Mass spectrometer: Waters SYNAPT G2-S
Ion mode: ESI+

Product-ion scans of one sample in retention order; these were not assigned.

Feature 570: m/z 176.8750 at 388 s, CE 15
S, > 50 %: [106.0645, 119.0871, 120.9808, 135.0814, 136.0231, 164.0395]
M, 10–50 %: [116.9835, 150.1521, 160.0802, 163.0358, 164.1046]

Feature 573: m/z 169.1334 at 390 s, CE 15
S, > 50 %: [111.0536]
M, 10–50 %: [166.0463, 169.1325]

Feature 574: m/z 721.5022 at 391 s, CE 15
S, > 50 %: [284.1220, 311.2465, 329.2235, 462.8737, 485.2660, 546.6607, 549.1567, 586.7303, 594.7931, 596.0873, 610.8670, 680.0212, 702.7604, 704.2816]
M, 10–50 %: [163.1143, 209.1495, 278.2328, 311.2602, 322.2752, 332.9754, 355.2020, 373.2994, 439.0368, 454.1985, 467.3772, 499.3072, 571.2174, 599.6330, 612.6326, 620.0653, 621.1902, 638.3907, 638.6902, 668.0624, 681.4409, 688.6312]

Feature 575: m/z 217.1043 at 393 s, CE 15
S, > 50 %: [117.0454, 119.0835, 187.0752, 203.1065]
M, 10–50 %: [107.1209, 147.0903, 163.1200, 178.0734, 179.9177, 183.0589, 202.0512]

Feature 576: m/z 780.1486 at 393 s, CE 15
S, > 50 %: [523.4698, 780.1482]
M, 10–50 %: [112.8949, 118.1263, 121.0364, 160.8998, 162.9007, 192.0027, 225.0714, 239.1475, 266.9800, 311.2920, 320.2534, 324.8280, 332.7941, 356.7694, 379.9328, 381.3847, 384.3214, 458.5367, 467.3738, 485.1625, 495.4423, 509.4612, 510.4536, 514.6722, 588.3461, 603.5516, 627.4129, 632.6277, 645.6472, 701.2698, 745.5566, 765.4720, 765.6304, 776.8134]

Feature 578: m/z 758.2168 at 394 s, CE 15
S, > 50 %: [281.0506]
M, 10–50 %: [147.0659, 149.0448, 207.0332, 221.0843, 266.9984, 282.0521, 283.0484, 326.9642, 341.0186, 342.0166, 355.0671, 415.0338, 429.0871, 503.1080, 758.2151]
W, ≤ 10 %: [148.0730, 222.0854, 223.0796, 225.0423, 265.0211, 299.0596, 324.9864, 325.9910, 327.9668, 329.9648, 343.0171, 356.0701, 359.0296, 416.0325, 430.0859, 430.0932, 449.0952, 504.1037, 505.1194, 545.3692]

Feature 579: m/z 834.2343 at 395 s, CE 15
S, > 50 %: [281.0504, 355.0678]
M, 10–50 %: [147.0659, 221.0837, 222.0879, 223.0845, 266.9968, 267.9973, 268.9944, 282.0480, 282.0553, 283.0474, 341.0181, 342.0172, 343.0168, 356.0605, 356.0690, 357.0670, 834.2334]
W, ≤ 10 %: [149.0477, 207.0333, 224.0835, 284.0484, 326.9593, 326.9659, 359.0697, 400.9749, 401.9801, 403.9786, 415.0366, 416.0400, 430.0859, 461.9540, 504.0999, 505.2201, 800.9125]

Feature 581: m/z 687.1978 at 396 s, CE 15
S, > 50 %: [341.0197, 343.0144]
M, 10–50 %: [147.0692, 149.0610, 176.1136, 207.0303, 209.0264, 221.0791, 221.0869, 222.0835, 223.0807, 266.9934, 266.9996, 268.9971, 281.0514, 284.0537, 342.0095, 342.0202, 344.0107, 344.0175, 355.0668, 356.0689, 357.0625, 357.0755, 358.0650, 359.0204, 359.0627, 384.3605, 401.9740, 402.9780, 429.0804, 431.0848, 432.0826, 432.1269, 433.0871, 683.4397]

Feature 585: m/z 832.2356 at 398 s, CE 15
S, > 50 %: [281.0496, 355.0687]
M, 10–50 %: [147.0663, 207.0326, 221.0836, 266.9972, 282.0509, 326.9629, 341.0169, 356.0637, 356.0716, 357.0632, 357.0703, 400.9834, 415.0349, 429.0831, 832.2375]
W, ≤ 10 %: [148.0644, 149.0442, 222.0834, 223.0823, 225.0437, 265.0176, 267.9969, 283.0493, 299.0607, 324.9819, 342.0136, 342.0223, 343.0120, 401.9852, 416.0272, 503.1018, 504.1093, 505.1068, 561.4847]

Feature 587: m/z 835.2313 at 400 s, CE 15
S, > 50 %: [281.0503, 355.0714]
M, 10–50 %: [147.0672, 148.0705, 221.0808, 221.0888, 222.0856, 266.9984, 267.9979, 282.0454, 282.0507, 283.0475, 327.9670, 341.0150, 343.0157, 356.0637, 357.0630, 357.0733, 358.0712, 402.9752, 835.2305]
W, ≤ 10 %: [151.0421, 207.0324, 208.0295, 224.0835, 240.0930, 268.9951, 284.0486, 288.3508, 301.7546, 328.9612, 343.0056, 356.0766, 402.9893, 416.0366, 644.1765]

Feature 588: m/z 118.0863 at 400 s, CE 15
S, > 50 %: [101.6374, 118.0870]

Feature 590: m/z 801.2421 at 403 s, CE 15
S, > 50 %: [341.2028]
M, 10–50 %: [101.8977, 160.8999, 167.9479, 213.8345, 218.7458, 331.2603, 346.9022, 348.1730, 357.3187, 360.2012, 372.0043, 376.2875, 381.1291, 399.8886, 413.7326, 415.9126, 428.0067, 451.1029, 462.1902, 487.8860, 508.3919, 531.2526, 594.6708, 613.9127, 616.4408, 647.2029, 671.4960, 692.9418, 723.7223, 730.7203, 742.6486, 753.5771, 755.7921, 773.2786, 774.6494]

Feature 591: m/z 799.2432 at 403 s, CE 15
S, > 50 %: [131.8748, 159.9902, 281.0505, 295.1796, 415.9469, 496.2307, 532.0076, 574.8012, 622.3157, 627.7072, 643.1255, 681.8972, 687.6307, 688.6125, 712.4483, 751.7433]
M, 10–50 %: [176.8721, 178.8727, 225.1501, 285.1767, 302.8415, 341.8625, 343.8170, 389.0824, 466.4382, 475.3250, 501.2616, 510.4531, 517.4236, 536.7857, 574.3558, 614.9023, 637.6682, 659.3526, 701.5537, 778.0547]

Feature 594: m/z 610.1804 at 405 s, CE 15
S, > 50 %: [147.0649, 221.0885, 267.0007, 355.0713, 357.0675, 400.9841]
M, 10–50 %: [207.0332, 219.2050, 221.0823, 223.0791, 228.2012, 250.9687, 251.9673, 265.0182, 266.9930, 267.9951, 269.0014, 281.0490, 282.0518, 283.2634, 284.0504, 355.0628, 356.0598, 356.0693, 373.0958, 402.0659, 402.9815, 422.1652, 424.8304, 444.3064, 446.3242, 450.1820, 473.3412, 531.3267, 543.5645, 553.4324]

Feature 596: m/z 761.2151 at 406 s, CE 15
S, > 50 %: [147.0656, 281.0502, 282.0520, 283.0477]
M, 10–50 %: [203.9047, 207.0314, 208.0350, 221.0834, 223.0844, 226.0450, 267.9937, 268.9974, 283.0545, 284.0508, 312.3168, 326.9646, 326.9831, 328.9616, 341.0158, 342.0152, 343.0173, 355.0648, 356.0677, 357.0599, 357.0667, 416.0320, 417.0309, 431.0845, 504.0981, 507.1066, 525.1392, 607.5744, 619.4300, 653.6139, 761.2056, 761.2214]

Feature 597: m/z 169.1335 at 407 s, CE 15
S, > 50 %: [153.9937, 169.1329]
M, 10–50 %: [111.0925, 122.9578, 151.0831, 162.0183]

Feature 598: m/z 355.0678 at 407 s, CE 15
S, > 50 %: [237.0568, 266.9977, 326.9623]
M, 10–50 %: [112.1136, 142.0765, 169.9663, 170.0928, 171.0799, 184.1122, 184.1192, 185.9878, 191.0803, 192.1398, 197.1303, 240.0985, 250.9697, 251.9604, 251.9687, 252.9707, 266.9608, 268.0009, 272.8700, 293.2716, 296.9157, 297.2184, 310.3098, 322.1119, 324.9804, 324.9925, 326.9861, 327.0020, 339.1849, 339.2348, 340.1930, 341.0265, 355.0685]

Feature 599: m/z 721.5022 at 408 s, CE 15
S, > 50 %: [160.9053, 180.8735, 219.1032, 227.1978, 247.8506, 285.2148, 293.9643, 331.2213, 355.0694, 382.7849, 411.2282, 424.3643, 525.8621, 539.8801, 588.9720, 624.6676, 662.3364, 669.4417, 676.7259, 686.4760, 700.3547]
M, 10–50 %: [112.8948, 176.8747, 177.1473, 221.0793, 268.2121, 273.1300, 289.1677, 312.6973, 414.7861, 417.0991, 504.6613, 525.5232, 594.5328, 703.1567, 705.6403]

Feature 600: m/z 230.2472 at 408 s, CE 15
S, > 50 %: [105.0680, 150.0766, 178.1172, 200.0801, 214.1318, 216.0903, 230.2454]
M, 10–50 %: [122.0846, 127.8843, 146.0848, 147.0817, 151.8597, 172.1024, 176.0655, 199.1236, 212.2395, 213.0682]

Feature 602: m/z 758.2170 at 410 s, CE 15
S, > 50 %: [281.0501]
M, 10–50 %: [147.0640, 207.0345, 221.0828, 282.0501, 326.9643, 341.0163, 342.0165, 355.0698, 415.0329, 503.0998, 758.2161]
W, ≤ 10 %: [149.0453, 207.0285, 209.0287, 222.0857, 266.9969, 267.0030, 267.9954, 283.0458, 327.9653, 343.0109, 343.0168, 355.0636, 357.0648, 415.0411, 416.0328, 417.0289, 417.0386, 429.0834, 429.0923, 430.0894, 431.0798, 503.1091, 504.1095, 505.1047]

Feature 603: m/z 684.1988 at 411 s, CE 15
S, > 50 %: [341.0166, 342.0180, 429.0857]
M, 10–50 %: [147.0657, 149.0438, 207.0324, 221.0832, 222.0845, 266.9985, 281.0505, 324.9848, 355.0677, 356.0679, 400.9808, 430.0894, 431.0804, 684.1971]
W, ≤ 10 %: [208.0350, 223.0822, 225.0433, 267.9941, 268.0015, 268.9910, 268.9994, 282.0482, 325.9898, 327.9762, 343.0108, 343.0173, 357.0675, 359.0338, 360.0289, 401.9796, 402.9781, 431.0912, 474.9963]

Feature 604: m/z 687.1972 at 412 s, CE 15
S, > 50 %: [221.0838, 341.0158, 342.0143, 343.0130, 431.0836]
M, 10–50 %: [147.0657, 148.0658, 149.0469, 151.0451, 207.0331, 208.0320, 266.9979, 268.0006, 268.9942, 282.0495, 283.0424, 295.0634, 325.9897, 326.9881, 328.9801, 344.0074, 345.0148, 355.0699, 356.0609, 356.0724, 357.0592, 357.0665, 400.9839, 401.9820, 429.0891, 430.0894, 432.0835, 433.0841, 518.7668, 652.9698, 687.2011]

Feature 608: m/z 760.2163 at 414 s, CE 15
S, > 50 %: [281.0501]
M, 10–50 %: [147.0658, 149.0446, 207.0314, 221.0835, 267.0003, 282.0500, 283.0478, 283.0552, 326.9665, 327.9622, 341.0172, 342.0140, 343.0162, 355.0710, 416.0345, 417.0366, 505.1011, 760.2101]
W, ≤ 10 %: [208.0303, 222.0847, 268.0009, 268.9975, 328.9663, 342.0216, 356.0655, 356.0728, 415.0303, 415.0401, 417.0267, 430.0800, 431.0865, 503.1031, 504.1047, 506.1103, 760.2227]

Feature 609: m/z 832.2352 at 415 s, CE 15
S, > 50 %: [281.0500, 355.0691]
M, 10–50 %: [147.0645, 207.0313, 221.0835, 266.9984, 282.0509, 341.0158, 356.0688, 357.0670, 415.0373, 832.2379]
W, ≤ 10 %: [149.0445, 222.0812, 222.0878, 223.0827, 267.9966, 268.9944, 283.0450, 283.0496, 284.0520, 299.0638, 326.9634, 327.9637, 342.0164, 343.0142, 358.0623, 400.9834, 401.9808, 416.0301, 417.0354, 429.0811, 429.0906, 430.0883, 503.1040, 577.1220]

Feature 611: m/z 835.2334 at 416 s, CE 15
S, > 50 %: [221.0844, 281.0516, 282.0492, 355.0681, 357.0681]
M, 10–50 %: [147.0636, 148.0673, 149.0462, 207.0315, 208.0330, 209.0307, 223.0812, 223.0879, 266.9992, 267.9980, 268.9940, 283.0480, 284.0514, 327.9667, 328.9635, 341.0176, 343.0147, 344.0186, 356.0644, 356.0756, 358.0692, 359.0584, 429.0875, 835.2316]
W, ≤ 10 %: [222.0813, 265.0193, 342.0225, 417.0369, 432.0856, 505.1027, 766.0756]

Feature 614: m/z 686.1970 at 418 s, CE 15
S, > 50 %: [221.0842, 266.9992, 341.0156, 342.0175, 343.0172, 431.0876]
M, 10–50 %: [147.0636, 148.0645, 202.0023, 207.0309, 222.0847, 222.0907, 267.9988, 268.9971, 281.0509, 281.0566, 282.0504, 283.0502, 295.1020, 343.0108, 355.0663, 356.0694, 357.0698, 377.4289, 401.9795, 402.9780, 407.6856, 429.0855, 430.0803, 430.0912, 431.0755, 432.0822, 434.8502, 627.0200, 644.7995, 686.1956]

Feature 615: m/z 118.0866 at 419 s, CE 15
S, > 50 %: [118.0865]

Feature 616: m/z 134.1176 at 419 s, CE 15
S, > 50 %: [101.4745, 108.5647, 134.1161]

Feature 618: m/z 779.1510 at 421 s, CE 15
S, > 50 %: [779.1468]
M, 10–50 %: [154.1196, 245.1228, 472.3944, 482.0529, 509.3714, 673.2993, 779.1598]
W, ≤ 10 %: [127.0039, 163.1477, 185.0775, 227.1977, 283.2589, 286.7131, 304.2022, 310.1147, 334.9469, 335.6783, 347.1409, 385.1692, 392.0148, 431.2648, 454.2050, 464.6694, 484.1712, 523.2672, 574.3234, 581.4641, 590.7861, 596.3148, 625.4491, 627.6810, 684.3058, 693.1835, 755.0447, 762.4113]

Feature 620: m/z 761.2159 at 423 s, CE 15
S, > 50 %: [281.0509, 283.0470, 343.0142]
M, 10–50 %: [147.0653, 149.0430, 149.0630, 207.0318, 208.0295, 209.0272, 221.0822, 223.0793, 266.9974, 282.0480, 282.0551, 284.0476, 341.0151, 342.0162, 344.0124, 355.0648, 356.0656, 357.0679, 415.0345, 416.0373, 417.0317, 761.2095]
W, ≤ 10 %: [284.8460, 299.0573, 324.9908, 326.9631, 327.9653, 328.9624, 358.0663, 431.0862, 433.0902, 505.1089, 680.1547]

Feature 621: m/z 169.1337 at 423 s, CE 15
S, > 50 %: [112.0913, 143.0862, 151.0957, 169.1306]
M, 10–50 %: [106.0649, 116.0489, 123.0946, 140.1085, 152.0672]

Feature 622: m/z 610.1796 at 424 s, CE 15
S, > 50 %: [355.0688]
M, 10–50 %: [211.8846, 221.0857, 262.2262, 266.9966, 268.9962, 281.0508, 283.0439, 285.0033, 357.0639, 400.9850, 416.0350, 438.8877, 529.8893, 530.8989]
W, ≤ 10 %: [134.0902, 147.0664, 149.0830, 163.0303, 221.0784, 227.0961, 264.0943, 282.0480, 282.0591, 283.0532, 301.9125, 343.0219, 356.0734, 358.0529, 402.9821, 415.0393, 470.8684, 530.8812, 531.8814, 539.3063, 596.4003]

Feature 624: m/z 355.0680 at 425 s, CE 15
S, > 50 %: [266.9953, 324.9904]
M, 10–50 %: [103.0736, 123.1217, 157.0977, 160.1106, 161.0716, 172.9442, 174.1873, 175.0877, 186.1160, 191.0015, 194.9809, 206.0793, 212.2012, 218.0835, 222.9383, 223.9367, 228.1365, 236.1289, 250.0505, 251.9685, 267.1958, 267.9962, 268.9879, 268.9971, 296.9136, 296.9205, 306.0345, 325.9814, 326.9608, 326.9821, 341.0183, 344.9714, 348.1767, 355.0697]

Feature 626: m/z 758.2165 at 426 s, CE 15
S, > 50 %: [281.0498, 341.0146]
M, 10–50 %: [147.0652, 207.0320, 221.0833, 266.9973, 282.0497, 283.0497, 326.9644, 342.0174, 355.0698, 415.0346, 429.0850, 503.1049, 504.1049, 758.2173]
W, ≤ 10 %: [148.0682, 149.0433, 223.0833, 265.0193, 268.0002, 284.0467, 299.0588, 324.9814, 324.9896, 327.9653, 343.0117, 356.0708, 400.9825, 416.0375, 417.0335, 430.0865, 431.0786, 431.0913, 505.1008, 505.1128]

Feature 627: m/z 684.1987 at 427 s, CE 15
S, > 50 %: [341.0170]
M, 10–50 %: [147.0657, 207.0317, 221.0847, 266.9989, 281.0482, 342.0162, 343.0135, 355.0673, 356.0667, 357.0662, 400.9835, 429.0878, 430.0885, 684.1990]
W, ≤ 10 %: [149.0447, 208.0338, 209.0292, 222.0812, 223.0821, 225.0437, 267.9984, 268.9942, 282.0508, 324.9832, 325.9868, 326.9657, 326.9824, 359.0226, 384.9480, 401.9828, 414.8035, 430.0798, 431.0753, 431.0857, 432.0859]

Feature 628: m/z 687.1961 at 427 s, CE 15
S, > 50 %: [147.0643, 207.0349, 281.0488, 341.0164, 342.0161, 343.0084, 343.0203, 356.0677, 357.0700, 430.0891, 507.3167]
M, 10–50 %: [148.0622, 160.9004, 204.0614, 221.0833, 221.0892, 223.0791, 251.2965, 267.0013, 268.9974, 283.0424, 321.9471, 326.9812, 339.0375, 344.0074, 355.0698, 359.0662, 401.9848, 402.9821, 429.0898, 431.0875, 433.0770, 478.8117, 492.0570, 681.4727, 687.1960]

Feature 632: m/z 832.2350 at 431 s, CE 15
S, > 50 %: [281.0496, 355.0674]
M, 10–50 %: [147.0658, 149.0437, 207.0320, 221.0840, 222.0850, 266.9987, 282.0488, 283.0472, 326.9622, 341.0161, 356.0694, 357.0667, 400.9795, 415.0339, 832.2331]
W, ≤ 10 %: [112.8975, 208.0340, 265.0150, 267.9991, 268.9949, 299.0617, 342.0154, 343.0123, 401.9836, 416.0309, 417.0316, 429.0830, 429.0956, 430.0857, 431.0866, 503.1010, 504.1047, 621.8857, 655.1550]

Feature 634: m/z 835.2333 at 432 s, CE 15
S, > 50 %: [281.0519, 355.0685, 357.0671]
M, 10–50 %: [147.0654, 149.0443, 207.0323, 221.0827, 222.0847, 266.9984, 268.9975, 282.0500, 283.0477, 296.1037, 341.0146, 343.0092, 356.0674, 356.0749, 400.9803, 415.0341, 835.2365]
W, ≤ 10 %: [160.8995, 266.9932, 267.9990, 269.0038, 269.9935, 299.0624, 326.9659, 328.9609, 358.0711, 401.9871, 402.9811, 415.0429, 415.9496, 416.0324, 417.0410, 504.1021]

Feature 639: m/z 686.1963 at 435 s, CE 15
S, > 50 %: [341.0152, 342.0160, 430.0897]
M, 10–50 %: [115.8748, 147.0659, 149.0637, 207.0322, 208.0317, 221.0798, 221.0841, 222.0860, 223.0814, 226.0471, 266.9945, 268.9900, 268.9993, 277.3269, 281.0478, 283.0498, 341.3073, 342.0096, 343.0152, 343.0231, 344.0200, 355.0648, 357.0594, 357.0687, 357.4221, 358.0705, 360.0275, 423.9194, 429.0863, 431.0805, 510.4578, 529.8162, 686.2021]

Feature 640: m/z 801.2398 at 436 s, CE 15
S, > 50 %: [220.1512, 245.1075, 366.8134, 393.9037, 439.7556, 452.7701, 454.8576, 459.3134, 482.7242, 483.8977, 483.9824, 497.9159, 566.8231, 580.6473, 600.7969, 651.1292, 658.3303, 660.6148, 669.1108, 679.8221, 694.2301, 723.2830, 733.3140, 780.2820, 798.4487]
M, 10–50 %: [448.7194, 457.9749, 494.5309, 525.3080, 533.6660, 564.3600, 575.3269, 616.1014, 719.6220, 740.9080, 785.4420]
